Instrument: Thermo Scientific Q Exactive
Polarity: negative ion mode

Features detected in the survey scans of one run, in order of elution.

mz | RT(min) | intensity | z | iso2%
117.038 | 11.34 | 9.1e5 | - | -
183.070 | 11.34 | 7.7e5 | - | -
250.076 | 11.34 | 5.6e5 | - | -
166.062 | 11.35 | 9.4e5 | - | -
75.000 | 11.35 | 6.5e5 | - | -
122.045 | 11.35 | 6.0e5 | - | -
125.900 | 11.35 | 4.5e5 | - | -
373.164 | 11.35 | 3.5e5 | - | -
116.973 | 11.35 | 2.9e5 | - | -
100.031 | 11.35 | 8.9e5 | - | -
115.040 | 11.35 | 7.5e5 | - | -
239.077 | 11.35 | 6.6e5 | - | -
89.024 | 11.36 | 1.5e6 | - | -
143.024 | 11.36 | 1.1e6 | - | -
75.009 | 11.36 | 7.8e5 | - | -
242.052 | 11.36 | 3.3e5 | - | -
191.020 | 11.36 | 2.9e5 | - | -
431.181 | 11.36 | 5.3e5 | - | -
233.103 | 11.36 | 2.8e5 | - | -
187.080 | 11.37 | 1.5e6 | - | -
565.229 | 11.37 | 1.3e6 | - | -
116.972 | 11.37 | 2.2e5 | - | -
118.023 | 11.37 | 5.5e5 | - | -
112.986 | 11.37 | 5.5e5 | - | -
101.024 | 11.37 | 5.2e5 | - | -
87.027 | 11.37 | 3.3e5 | - | -
378.141 | 11.38 | 1.1e6 | - | -
119.017 | 11.38 | 7.9e5 | - | -
156.027 | 11.38 | 5.7e5 | - | -
135.048 | 11.38 | 2.1e5 | - | -
90.019 | 11.38 | 1.6e6 | - | -
89.043 | 11.38 | 1.6e6 | - | -
103.022 | 11.39 | 2.4e5 | - | -
193.035 | 11.40 | 1.0e6 | - | -
73.020 | 11.40 | 4.4e5 | - | -
245.243 | 11.40 | 2.1e5 | - | -
131.044 | 11.40 | 4.9e5 | - | -
115.040 | 11.41 | 7.6e5 | - | -
143.108 | 11.41 | 4.4e5 | - | -
141.070 | 11.41 | 2.1e5 | - | -
373.126 | 11.41 | 3.3e5 | - | -
117.060 | 11.42 | 2.3e5 | - | -
125.900 | 11.43 | 4.6e5 | - | -
145.014 | 11.43 | 2.8e5 | - | -
148.052 | 11.44 | 5.3e5 | - | -
91.031 | 11.44 | 8.0e5 | - | -
99.009 | 11.45 | 4.9e5 | - | -
303.103 | 11.45 | 2.2e5 | - | -
377.147 | 11.45 | 5.1e5 | - | -
148.044 | 11.45 | 2.2e5 | - | -
184.996 | 11.46 | 1.2e6 | - | -
244.976 | 11.46 | 6.0e5 | - | -
92.007 | 11.46 | 2.9e5 | - | -
381.150 | 11.47 | 3.5e5 | - | -
247.948 | 11.47 | 2.7e5 | - | -
289.050 | 11.47 | 2.5e5 | - | -
125.900 | 11.47 | 4.7e5 | - | -
564.230 | 11.48 | 4.7e5 | - | -
185.155 | 11.48 | 1.1e6 | - | -
119.017 | 11.48 | 8.7e5 | - | -
184.981 | 11.48 | 3.8e5 | - | -
117.059 | 11.48 | 2.1e5 | - | -
184.998 | 11.49 | 8.0e5 | - | -
248.196 | 11.49 | 2.7e5 | - | -
103.040 | 11.49 | 2.6e5 | - | -
92.062 | 11.49 | 2.6e5 | - | -
185.158 | 11.49 | 1.0e6 | - | -
129.019 | 11.49 | 5.1e5 | - | -
212.093 | 11.49 | 4.5e5 | 1 | -
244.979 | 11.49 | 4.0e5 | - | -
232.083 | 11.49 | 2.3e5 | - | -
220.951 | 11.50 | 2.4e5 | - | -
148.044 | 11.50 | 2.4e5 | - | -
117.075 | 11.50 | 5.2e5 | - | -
245.217 | 11.50 | 3.7e5 | - | -
185.174 | 11.51 | 4.0e5 | - | -
303.145 | 11.51 | 2.2e5 | - | -
75.009 | 11.52 | 8.4e5 | - | -
221.158 | 11.52 | 2.7e5 | - | -
184.998 | 11.53 | 8.7e5 | - | -
244.978 | 11.53 | 4.2e5 | - | -
92.007 | 11.53 | 2.0e5 | - | -
275.114 | 11.55 | 4.8e5 | - | -
116.973 | 11.55 | 3.3e5 | - | -
185.159 | 11.55 | 7.5e5 | - | -
245.223 | 11.55 | 2.6e5 | - | -
106.041 | 11.57 | 5.8e5 | - | -
125.900 | 11.57 | 5.1e5 | - | -
114.056 | 11.57 | 2.1e5 | - | -
136.892 | 11.59 | 1.6e6 | - | -
222.047 | 11.59 | 1.0e6 | - | -
135.895 | 11.59 | 5.6e5 | - | -
116.973 | 11.59 | 5.0e5 | - | -
98.967 | 11.59 | 5.0e5 | - | -
92.928 | 11.59 | 4.9e5 | - | -
94.925 | 11.59 | 3.5e5 | - | -
288.109 | 11.59 | 3.5e5 | - | -
132.900 | 11.59 | 2.6e5 | - | -
304.061 | 11.59 | 9.9e5 | 1 | 5
285.002 | 11.59 | 5.0e5 | - | -
106.041 | 11.61 | 7.0e5 | - | -
83.025 | 11.61 | 3.3e5 | - | -
140.963 | 11.61 | 2.2e5 | - | -
103.040 | 11.61 | 2.3e5 | - | -
184.998 | 11.64 | 4.2e5 | - | -
141.072 | 11.65 | 2.0e5 | - | -
247.082 | 11.65 | 2.5e5 | - | -
141.070 | 11.66 | 2.2e5 | - | -
156.030 | 11.68 | 2.7e5 | - | -
174.041 | 11.68 | 2.2e5 | - | -
106.041 | 11.70 | 3.2e5 | - | -
233.103 | 11.70 | 2.2e5 | - | -
126.905 | 11.74 | 5.0e5 | - | -
103.040 | 11.74 | 2.1e5 | - | -
115.077 | 11.75 | 4.8e5 | - | -
94.030 | 11.79 | 6.3e5 | - | -
138.020 | 11.80 | 8.0e5 | - | -
182.010 | 11.80 | 1.2e6 | - | -
391.572 | 11.83 | 2.2e5 | 2 | -
232.083 | 11.84 | 2.6e5 | - | -
784.151 | 11.86 | 4.8e5 | 1 | -
179.038 | 11.88 | 8.6e5 | - | -
189.041 | 11.91 | 4.1e5 | 1 | -
288.109 | 11.91 | 2.3e5 | 1 | -
141.070 | 11.92 | 2.2e5 | - | -
106.041 | 11.94 | 3.6e5 | - | -
140.964 | 12.01 | 2.1e5 | - | -
141.070 | 12.03 | 2.1e5 | - | -
296.942 | 12.04 | 4.5e5 | - | -
141.070 | 12.06 | 2.2e5 | - | -
664.118 | 12.10 | 6.4e5 | - | -
140.963 | 12.12 | 2.1e5 | - | -
205.072 | 12.13 | 6.5e5 | - | -
140.965 | 12.14 | 2.0e5 | - | -
191.056 | 12.14 | 2.3e5 | - | -
141.071 | 12.16 | 2.1e5 | - | -
103.040 | 12.16 | 2.1e5 | - | -
177.041 | 12.24 | 3.4e5 | - | -
347.103 | 12.24 | 2.4e5 | 1 | -
296.952 | 12.28 | 1.2e6 | 1 | 48
320.093 | 12.30 | 1.3e6 | 1 | 4
235.954 | 12.30 | 3.5e5 | - | -
119.017 | 12.31 | 9.7e5 | - | -
193.035 | 12.37 | 1.5e6 | - | -
141.071 | 12.39 | 2.1e5 | - | -
172.958 | 12.40 | 2.6e5 | - | -
140.963 | 12.40 | 2.1e5 | - | -
142.996 | 12.47 | 3.9e5 | - | -
140.963 | 12.47 | 2.1e5 | - | -
181.010 | 12.48 | 4.5e5 | - | -
100.986 | 12.55 | 2.4e5 | - | -
127.897 | 12.60 | 7.9e5 | - | -
132.868 | 12.60 | 4.4e5 | - | -
134.865 | 12.60 | 2.5e5 | - | -
119.017 | 12.61 | 9.7e5 | - | -
106.041 | 12.62 | 4.3e5 | - | -
116.935 | 12.64 | 9.5e5 | - | -
140.964 | 12.68 | 2.1e5 | - | -
126.905 | 12.70 | 3.9e5 | - | -
306.243 | 12.73 | 2.4e5 | - | -
133.062 | 12.73 | 2.3e5 | - | -
88.040 | 12.74 | 4.0e5 | - | -
164.039 | 12.75 | 1.6e6 | - | -
118.091 | 12.75 | 2.1e5 | - | -
136.892 | 12.75 | 1.6e6 | - | -
132.868 | 12.75 | 6.2e5 | - | -
98.967 | 12.75 | 5.5e5 | - | -
135.895 | 12.75 | 4.8e5 | - | -
221.053 | 12.75 | 2.4e5 | - | -
132.900 | 12.75 | 2.4e5 | - | -
145.989 | 12.76 | 3.6e5 | - | -
132.965 | 12.76 | 3.3e5 | - | -
231.024 | 12.76 | 3.0e5 | - | -
146.101 | 12.76 | 2.7e5 | - | -
132.030 | 12.76 | 2.3e5 | - | -
118.010 | 12.76 | 2.2e5 | - | -
175.036 | 12.77 | 4.3e5 | - | -
193.065 | 12.77 | 2.8e5 | - | -
315.081 | 12.77 | 2.0e5 | - | -
148.050 | 12.77 | 2.7e5 | - | -
168.028 | 12.78 | 9.4e5 | - | -
132.966 | 12.78 | 3.4e5 | - | -
118.011 | 12.78 | 2.7e5 | - | -
140.965 | 12.78 | 2.0e5 | - | -
475.112 | 12.78 | 2.0e5 | - | -
403.556 | 12.78 | 1.5e6 | 2 | -
228.049 | 12.78 | 4.8e5 | - | -
305.908 | 12.78 | 3.9e5 | - | -
106.041 | 12.79 | 2.4e5 | - | -
74.025 | 12.80 | 6.3e5 | - | -
126.905 | 12.80 | 3.9e5 | - | -
133.063 | 12.80 | 3.7e5 | - | -
118.092 | 12.80 | 3.2e5 | - | -
141.071 | 12.80 | 2.1e5 | - | -
363.992 | 12.82 | 2.0e5 | - | -
98.967 | 12.82 | 1.4e6 | - | -
135.895 | 12.82 | 1.3e6 | - | -
132.868 | 12.82 | 1.3e6 | - | -
304.061 | 12.82 | 8.5e5 | - | -
221.053 | 12.82 | 7.5e5 | - | -
132.900 | 12.82 | 6.3e5 | - | -
137.892 | 12.82 | 3.8e5 | - | -
204.004 | 12.82 | 2.1e5 | - | -
225.004 | 12.83 | 7.9e5 | - | -
272.089 | 12.83 | 5.7e5 | 1 | -
145.989 | 12.83 | 3.6e5 | - | -
635.143 | 12.83 | 3.1e5 | 1 | -
808.119 | 12.83 | 2.2e5 | - | -
164.039 | 12.83 | 1.3e6 | - | -
179.038 | 12.83 | 7.9e5 | - | -
613.161 | 12.83 | 6.0e5 | 1 | 10
361.997 | 12.83 | 4.5e5 | 1 | -
140.963 | 12.83 | 2.1e5 | - | -
74.025 | 12.84 | 7.6e5 | - | -
132.965 | 12.84 | 4.0e5 | - | -
118.010 | 12.84 | 3.7e5 | - | -
165.019 | 12.84 | 2.6e5 | - | -
233.992 | 12.84 | 2.5e5 | - | -
369.072 | 12.85 | 2.4e5 | - | -
146.103 | 12.85 | 2.5e5 | - | -
279.035 | 12.86 | 2.5e5 | - | -
306.248 | 12.86 | 4.9e5 | 1 | -
119.054 | 12.87 | 1.2e6 | - | -
114.936 | 12.88 | 1.3e6 | - | -
133.063 | 12.88 | 4.1e5 | - | -
305.901 | 12.88 | 2.5e5 | - | -
173.057 | 12.88 | 2.9e5 | - | -
158.043 | 12.88 | 2.2e5 | - | -
294.013 | 12.89 | 4.5e5 | - | -
144.067 | 12.89 | 3.4e5 | - | -
191.056 | 12.90 | 2.5e5 | - | -
141.071 | 12.90 | 2.2e5 | - | -
134.018 | 12.90 | 1.4e6 | - | -
440.133 | 12.90 | 1.2e6 | 1 | 4
148.033 | 12.91 | 3.9e5 | - | -
200.054 | 12.92 | 8.3e5 | - | -
328.080 | 12.92 | 2.4e5 | - | -
370.128 | 12.92 | 4.3e5 | 1 | -
72.009 | 12.92 | 4.3e5 | - | -
118.010 | 12.92 | 4.0e5 | - | -
766.109 | 12.92 | 2.5e5 | 1 | -
140.964 | 12.92 | 2.2e5 | - | -
114.936 | 12.93 | 1.6e6 | - | -
135.021 | 12.93 | 4.2e5 | - | -
135.019 | 12.93 | 3.4e5 | - | -
406.002 | 12.93 | 2.9e5 | - | -
245.067 | 12.93 | 2.2e5 | - | -
118.092 | 12.94 | 3.6e5 | - | -
367.057 | 12.94 | 2.3e5 | - | -
203.056 | 12.95 | 7.7e5 | 1 | -
305.045 | 12.95 | 6.0e5 | - | -
217.072 | 12.95 | 3.9e5 | - | -
563.124 | 12.95 | 3.8e5 | 1 | 10
235.992 | 12.95 | 3.4e5 | - | -
132.967 | 12.95 | 3.0e5 | - | -
163.025 | 12.95 | 3.0e5 | - | -
299.025 | 12.95 | 2.6e5 | 1 | -
118.011 | 12.95 | 2.6e5 | - | -
305.910 | 12.95 | 2.0e5 | - | -
236.988 | 12.95 | 1.5e6 | - | -
219.051 | 12.95 | 3.8e5 | - | -
314.966 | 12.96 | 2.0e5 | - | -
96.929 | 12.97 | 1.3e6 | - | -
96.990 | 12.97 | 8.8e5 | - | -
260.058 | 12.97 | 6.7e5 | 1 | -
337.035 | 12.97 | 3.4e5 | - | -
132.965 | 12.97 | 3.4e5 | - | -
118.010 | 12.97 | 3.2e5 | - | -
426.026 | 12.97 | 2.4e5 | - | -
402.029 | 12.98 | 1.3e6 | 1 | 7
415.067 | 12.98 | 1.9e5 | - | -
114.936 | 12.98 | 1.6e6 | - | -
241.994 | 12.98 | 3.6e5 | - | -
88.988 | 12.99 | 7.0e5 | - | -
628.057 | 12.99 | 2.7e5 | 1 | -
302.534 | 12.99 | 1.5e6 | 2 | -
252.915 | 12.99 | 4.7e5 | - | -
141.072 | 12.99 | 2.0e5 | - | -
200.945 | 12.99 | 2.0e5 | - | -
704.043 | 12.99 | 1.9e5 | 1 | -
97.959 | 13.00 | 9.9e5 | - | -
178.963 | 13.00 | 8.1e5 | - | -
238.000 | 13.00 | 2.5e5 | - | -
79.957 | 13.00 | 2.0e5 | - | -
196.885 | 13.00 | 9.2e5 | - | -
118.942 | 13.00 | 8.5e5 | - | -
259.840 | 13.00 | 4.3e5 | - | -
195.927 | 13.00 | 3.3e5 | - | -
114.936 | 13.01 | 1.6e6 | - | -
216.910 | 13.01 | 1.4e6 | - | -
174.937 | 13.01 | 1.2e6 | - | -
160.062 | 13.01 | 1.0e6 | 1 | -
293.019 | 13.01 | 5.0e5 | - | -
144.078 | 13.03 | 9.6e5 | 1 | -
535.037 | 13.03 | 4.0e5 | - | -
117.929 | 13.03 | 3.0e5 | - | -
387.036 | 13.03 | 2.3e5 | - | -
101.024 | 13.06 | 6.2e5 | - | -
111.009 | 13.06 | 2.8e5 | - | -
390.056 | 13.06 | 2.8e5 | - | -
129.019 | 13.09 | 1.0e6 | 1 | -
236.988 | 13.09 | 1.0e6 | - | -
189.041 | 13.09 | 8.2e5 | - | -
87.009 | 13.09 | 7.5e5 | - | -
203.056 | 13.09 | 7.3e5 | - | -
85.030 | 13.09 | 4.1e5 | - | -
353.078 | 13.09 | 3.1e5 | - | -
145.117 | 13.09 | 2.8e5 | - | -
299.025 | 13.09 | 2.7e5 | - | -
99.926 | 13.09 | 2.5e5 | - | -
235.992 | 13.09 | 2.3e5 | - | -
149.009 | 13.09 | 2.1e5 | - | -
613.141 | 13.12 | 1.4e6 | 1 | -
127.051 | 13.12 | 1.1e6 | 1 | -
157.014 | 13.12 | 3.9e5 | - | -
115.921 | 13.12 | 3.6e5 | - | -
247.094 | 13.12 | 2.3e5 | - | -
406.002 | 13.12 | 2.2e5 | - | -
410.564 | 13.12 | 2.2e5 | - | -
566.123 | 13.12 | 2.1e5 | - | -
571.068 | 13.15 | 1.5e6 | 1 | -
146.065 | 13.15 | 1.5e6 | 1 | -
132.868 | 13.15 | 9.7e5 | - | -
135.895 | 13.15 | 8.2e5 | - | -
227.065 | 13.15 | 7.0e5 | 1 | -
432.559 | 13.15 | 5.9e5 | 2 | -
568.058 | 13.15 | 5.4e5 | 1 | -
587.030 | 13.15 | 4.3e5 | - | -
98.967 | 13.15 | 3.6e5 | - | -
132.900 | 13.15 | 3.3e5 | - | -
189.052 | 13.15 | 3.2e5 | - | -
167.044 | 13.15 | 3.2e5 | - | -
137.892 | 13.15 | 3.0e5 | - | -
92.975 | 13.15 | 2.3e5 | - | -
146.059 | 13.15 | 2.1e5 | - | -
570.065 | 13.15 | 2.0e5 | - | -
179.038 | 13.18 | 8.1e5 | - | -
252.486 | 13.18 | 7.6e5 | 2 | -
505.979 | 13.18 | 4.9e5 | - | -
156.028 | 13.18 | 3.0e5 | - | -
249.987 | 13.18 | 2.4e5 | - | -
140.965 | 13.18 | 2.3e5 | - | -
447.091 | 13.18 | 2.2e5 | - | -
354.062 | 13.20 | 1.3e6 | 1 | -
378.098 | 13.23 | 3.3e5 | - | -
236.953 | 13.23 | 3.1e5 | - | -
141.070 | 13.23 | 2.5e5 | - | -
343.092 | 13.23 | 2.4e5 | - | -
194.906 | 13.26 | 1.3e6 | - | -
146.966 | 13.26 | 8.3e5 | - | -
129.056 | 13.26 | 7.3e5 | - | -
610.114 | 13.26 | 3.1e5 | 1 | -
248.072 | 13.26 | 3.0e5 | - | -
195.906 | 13.26 | 2.2e5 | - | -
186.038 | 13.28 | 5.0e5 | - | -
235.954 | 13.28 | 3.5e5 | - | -
78.959 | 13.28 | 2.5e5 | - | -
278.001 | 13.28 | 2.3e5 | - | -
174.016 | 13.32 | 1.1e6 | - | -
338.067 | 13.32 | 1.1e6 | 1 | -
371.539 | 13.32 | 2.6e5 | 2 | -
171.006 | 13.34 | 1.2e6 | 1 | 8
289.010 | 13.34 | 9.2e5 | - | -
333.060 | 13.34 | 8.2e5 | 1 | -
323.029 | 13.34 | 7.9e5 | 1 | -
585.048 | 13.34 | 3.6e5 | - | -
131.046 | 13.34 | 3.0e5 | - | -
300.049 | 13.34 | 2.8e5 | - | -
601.009 | 13.34 | 2.2e5 | - | -
166.015 | 13.37 | 1.3e6 | 1 | -
535.085 | 13.37 | 8.2e5 | 2 | -
110.985 | 13.37 | 6.5e5 | - | -
122.025 | 13.37 | 5.6e5 | - | -
205.035 | 13.37 | 5.4e5 | 1 | -
296.052 | 13.37 | 5.2e5 | - | -
166.975 | 13.37 | 3.5e5 | - | -
169.985 | 13.37 | 3.0e5 | - | -
540.053 | 13.40 | 6.5e5 | 1 | -
237.084 | 13.40 | 2.3e5 | - | -
131.083 | 13.43 | 1.6e6 | 1 | -
75.009 | 13.43 | 1.1e6 | - | -
247.971 | 13.43 | 5.0e5 | 1 | 39
318.096 | 13.43 | 4.4e5 | - | -
445.054 | 13.48 | 7.8e5 | 1 | -
275.125 | 13.48 | 7.4e5 | 1 | -
187.109 | 13.48 | 2.1e5 | - | -
287.100 | 13.48 | 2.0e5 | - | -
273.002 | 13.51 | 1.5e6 | 1 | -
335.025 | 13.51 | 9.7e5 | 2 | -
668.564 | 13.51 | 9.2e5 | 1 | -
639.105 | 13.51 | 8.7e5 | 2 | -
158.939 | 13.51 | 8.4e5 | - | -
667.566 | 13.51 | 8.3e5 | - | -
344.020 | 13.51 | 3.5e5 | 2 | -
742.069 | 13.54 | 1.2e6 | 1 | 6
689.047 | 13.54 | 7.4e5 | 1 | 56
234.976 | 13.54 | 4.8e5 | - | -
587.525 | 13.54 | 3.2e5 | - | -
633.128 | 13.54 | 2.5e5 | 1 | -
336.025 | 13.54 | 2.2e5 | - | -
